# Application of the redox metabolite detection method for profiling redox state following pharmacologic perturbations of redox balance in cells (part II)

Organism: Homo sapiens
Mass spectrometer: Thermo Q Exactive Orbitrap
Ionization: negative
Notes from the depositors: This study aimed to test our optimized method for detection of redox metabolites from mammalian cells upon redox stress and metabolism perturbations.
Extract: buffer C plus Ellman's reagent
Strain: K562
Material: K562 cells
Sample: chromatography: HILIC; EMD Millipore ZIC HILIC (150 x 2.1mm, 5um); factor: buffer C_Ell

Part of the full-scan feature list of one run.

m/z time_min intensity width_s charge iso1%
529.861 3.46 1.1e5 11 - -
592.755 3.48 7.5e4 10 - -
87.045 3.50 8.3e5 21 - -
136.994 3.50 5.4e5 90 - -
255.089 3.50 4.5e5 21 - -
307.961 3.50 2.6e5 20 - -
552.936 3.50 2.3e5 9 - -
488.912 3.50 1.9e5 13 - -
155.000 3.50 1.4e5 11 - -
638.028 3.50 1.3e5 19 - -
375.940 3.50 1.1e5 11 - -
450.915 3.50 1.0e5 23 - -
307.953 3.50 8.3e4 4 - -
128.035 3.53 4.5e5 105 - -
186.965 3.53 4.0e5 6 - -
81.988 3.53 2.0e5 9 - -
413.960 3.53 1.8e5 13 - -
250.145 3.53 1.3e5 6 - -
404.165 3.53 1.1e5 9 - -
527.865 3.55 4.5e5 18 - -
448.919 3.57 9.7e5 26 1 32
351.103 3.57 8.3e5 30 1 18
430.941 3.57 6.6e5 21 - -
150.056 3.57 5.4e5 13 - -
426.891 3.57 4.2e5 13 - -
230.955 3.57 3.1e5 11 - -
427.036 3.57 2.9e5 6 - -
412.968 3.57 1.8e5 8 - -
184.952 3.60 8.3e5 9 - -
856.885 3.60 7.3e5 15 - -
426.985 3.60 4.3e5 17 - -
94.996 3.60 4.1e5 11 - -
293.953 3.60 3.1e5 20 - -
200.956 3.60 2.5e5 13 - -
464.894 3.60 2.4e5 13 - -
294.969 3.60 1.9e5 9 - -
426.977 3.64 9.8e5 17 - -
153.989 3.64 9.2e5 17 - -
92.014 3.64 7.5e5 21 - -
877.873 3.64 6.5e5 17 1 85
155.988 3.64 4.9e5 19 - -
186.965 3.64 4.9e5 15 - -
404.930 3.64 4.6e5 15 - -
152.994 3.64 4.6e5 11 - -
190.970 3.64 4.5e5 11 - -
431.932 3.64 4.2e5 13 - -
127.968 3.64 3.5e5 19 - -
79.019 3.64 3.4e5 15 - -
898.851 3.64 3.2e5 15 - -
269.249 3.64 3.1e5 9 - -
322.980 3.64 2.5e5 19 - -
225.041 3.64 2.3e5 6 - -
229.130 3.64 2.2e5 13 - -
230.962 3.64 1.9e5 11 - -
336.327 3.64 1.7e5 4 - -
258.977 3.64 1.6e5 4 - -
459.327 3.64 1.4e5 6 - -
155.976 3.67 7.8e5 19 - -
302.967 3.67 7.1e5 22 - -
125.997 3.67 4.0e5 15 - -
335.947 3.67 3.7e5 20 - -
98.991 3.67 3.1e5 11 - -
82.983 3.67 2.6e5 11 - -
233.155 3.67 2.2e5 11 - -
426.710 3.67 2.2e5 5 - -
139.964 3.71 8.6e5 23 - -
108.995 3.71 8.0e5 17 - -
155.963 3.71 7.7e5 28 - -
152.996 3.71 7.4e5 11 - -
106.736 3.71 6.3e5 23 - -
290.957 3.71 5.5e5 23 - -
166.051 3.71 5.3e5 13 - -
268.046 3.71 4.8e5 17 - -
84.975 3.71 4.5e5 15 - -
111.986 3.71 4.1e5 13 - -
73.030 3.71 4.0e5 107 - -
295.964 3.71 3.5e5 10 - -
152.980 3.71 3.5e5 13 - -
528.859 3.71 3.0e5 21 - -
144.959 3.71 2.5e5 15 - -
308.960 3.71 1.9e5 21 - -
177.023 3.74 9.5e5 17 - -
108.975 3.74 6.0e5 17 - -
95.014 3.74 4.1e5 19 - -
140.971 3.74 3.2e5 13 - -
366.970 3.74 2.6e5 13 - -
297.047 3.76 6.8e4 9 - -
167.959 3.78 4.7e5 17 - -
297.153 3.78 2.6e5 6 - -
153.007 3.81 6.7e5 26 - -
235.122 3.81 4.8e5 4 - -
291.949 3.85 6.3e5 20 - -
94.996 3.89 7.1e5 21 - -
227.202 3.89 6.2e5 8 - -
290.105 3.89 5.8e5 14 - -
257.935 3.92 8.1e5 6 - -
258.025 3.92 8.1e5 6 - -
495.893 3.94 3.7e5 15 - -
234.985 3.99 6.3e5 4 - -
352.982 4.06 9.9e5 8 - -
258.497 4.43 4.7e5 28 - -
258.497 4.61 4.8e5 11 - -
260.003 4.73 1.0e6 11 - -
685.206 4.77 6.1e5 6 - -
399.959 4.84 6.3e5 6 - -
394.756 4.84 6.1e5 15 - -
394.893 4.84 6.1e5 6 - -
396.934 4.84 6.0e5 15 - -
395.047 4.84 5.4e5 6 - -
278.984 4.87 3.1e5 17 - -
395.179 4.91 7.7e5 16 - -
140.991 4.91 6.2e5 13 - -
283.264 4.91 4.5e5 6 - -
261.989 4.91 3.4e5 6 - -
395.171 4.95 5.9e5 9 - -
305.979 4.95 3.2e5 14 - -
372.957 4.98 3.7e5 19 - -
274.006 5.02 6.0e5 6 - -
214.010 5.02 5.1e5 15 - -
395.054 5.02 4.0e5 11 - -
394.885 5.02 3.9e5 6 - -
394.931 5.04 9.8e5 15 - -
275.028 5.05 4.5e5 17 - -
495.893 5.05 4.5e5 13 - -
417.951 5.05 2.6e5 9 - -
244.008 5.05 2.4e5 10 - -
81.046 5.09 6.5e5 41 - -
115.077 5.09 5.5e5 175 - -
363.015 5.09 4.3e5 15 - -
108.004 5.09 3.5e5 11 - -
220.008 5.09 1.7e5 9 - -
103.040 5.12 8.4e5 17 - -
200.010 5.12 7.9e5 21 - -
187.022 5.12 6.7e5 28 - -
180.993 5.12 5.8e5 17 - -
834.906 5.12 4.5e5 30 - -
122.001 5.12 4.3e5 15 - -
762.969 5.12 4.2e5 17 - -
196.041 5.16 6.2e5 21 - -
362.970 5.16 5.2e5 15 - -
158.998 5.16 5.0e5 11 - -
123.009 5.16 4.2e5 28 - -
121.029 5.16 3.4e5 11 - -
101.061 5.16 3.0e5 26 - -
154.981 5.16 3.0e5 17 - -
228.022 5.16 2.7e5 11 - -
154.997 5.16 2.1e5 13 - -
232.008 5.16 1.2e5 16 - -
256.974 5.18 1.4e5 9 - -
91.022 5.19 9.7e5 66 - -
84.332 5.19 6.1e5 32 - -
135.986 5.19 4.6e5 11 - -
625.952 5.19 4.5e5 18 - -
394.923 5.19 4.4e5 13 - -
228.024 5.19 3.8e5 9 - -
91.040 5.19 3.2e5 13 - -
290.013 5.19 2.9e5 7 - -
286.920 5.19 2.4e5 12 - -
336.020 5.19 2.0e5 4 - -
256.237 5.19 1.8e5 22 - -
120.999 5.19 1.6e5 9 - -
227.998 5.19 1.5e5 6 - -
269.248 5.19 1.3e5 11 - -
261.010 5.19 1.3e5 7 - -
274.993 5.19 1.1e5 4 - -
365.992 5.21 6.4e5 29 - -
235.122 5.21 3.1e5 60 - -
107.991 5.23 5.3e5 9 - -
84.331 5.23 4.7e5 32 - -
73.030 5.23 4.3e5 17 - -
100.986 5.23 3.9e5 71 - -
169.098 5.23 2.9e5 56 - -
594.980 5.23 2.6e5 17 - -
129.056 5.23 2.0e5 34 - -
395.182 5.23 1.5e5 9 - -
606.054 5.23 1.4e5 11 - -
362.975 5.25 1.7e5 17 - -
275.001 5.25 1.1e5 9 - -
780.953 5.27 8.4e5 28 - -
247.011 5.27 4.0e5 29 - -
80.965 5.27 3.7e5 51 - -
748.981 5.27 2.7e5 17 - -
299.035 5.27 2.5e5 21 - -
587.997 5.27 2.3e5 27 - -
463.921 5.27 1.9e5 15 - -
235.170 5.27 1.8e5 10 - -
233.155 5.27 1.8e5 6 - -
297.047 5.27 1.8e5 9 - -
241.217 5.27 1.7e5 9 - -
459.328 5.27 1.6e5 9 - -
272.999 5.27 1.5e5 11 - -
496.886 5.27 1.3e5 9 - -
395.023 5.27 1.2e5 6 - -
399.960 5.27 9.7e4 6 - -
130.082 5.30 7.4e5 9 - -
80.780 5.30 2.9e5 19 - -
80.779 5.30 2.3e5 21 - -
130.127 5.30 1.7e5 9 - -
363.024 5.30 1.7e5 6 - -
394.877 5.30 1.6e5 6 - -
